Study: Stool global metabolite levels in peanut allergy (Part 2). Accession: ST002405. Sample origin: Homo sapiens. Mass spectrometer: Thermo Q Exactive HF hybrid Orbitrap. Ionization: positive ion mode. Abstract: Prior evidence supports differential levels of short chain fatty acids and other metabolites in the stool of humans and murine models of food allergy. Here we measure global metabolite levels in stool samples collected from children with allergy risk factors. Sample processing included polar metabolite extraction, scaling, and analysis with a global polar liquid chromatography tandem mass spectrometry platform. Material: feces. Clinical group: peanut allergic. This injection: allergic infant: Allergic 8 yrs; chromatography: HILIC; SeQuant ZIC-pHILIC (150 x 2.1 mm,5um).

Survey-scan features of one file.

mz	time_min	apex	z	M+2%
142.0861	7.80	2.8e5	-	-
232.1299	7.80	2.6e5	-	-
233.1003	7.80	2.6e5	-	-
315.1536	7.80	2.4e5	-	-
201.1236	7.80	2.3e5	-	-
251.1376	7.80	2.2e5	-	-
132.0659	7.80	2.1e5	-	-
247.1285	7.80	2.1e5	-	-
246.0961	7.80	1.5e5	-	-
212.0908	7.80	1.5e5	-	-
216.0869	7.83	8.2e5	-	-
122.0717	7.83	7.8e5	-	-
184.1083	7.83	7.7e5	-	-
188.0921	7.83	7.7e5	-	-
299.1222	7.83	7.4e5	-	-
232.1168	7.83	6.6e5	-	-
158.0816	7.83	5.9e5	-	-
200.0922	7.83	5.0e5	-	-
178.1071	7.83	4.5e5	-	-
174.0764	7.83	4.2e5	-	-
141.4636	7.83	4.1e5	-	-
258.2074	7.83	3.8e5	-	-
272.1140	7.83	3.8e5	-	-
212.1122	7.83	3.8e5	-	-
201.0872	7.83	3.5e5	-	-
141.4337	7.83	3.2e5	-	-
269.0865	7.83	3.2e5	-	-
123.0802	7.83	3.1e5	-	-
152.0568	7.83	3.1e5	-	-
266.1738	7.83	3.0e5	-	-
116.0711	7.83	2.9e5	-	-
305.1507	7.83	2.7e5	-	-
322.1998	7.83	2.6e5	-	-
324.1284	7.83	2.6e5	-	-
268.1038	7.83	2.6e5	-	-
306.1540	7.83	2.4e5	-	-
289.1173	7.83	2.3e5	-	-
260.1616	7.83	2.1e5	-	-
223.1077	7.83	1.3e5	-	-
190.0501	7.86	5.3e5	-	-
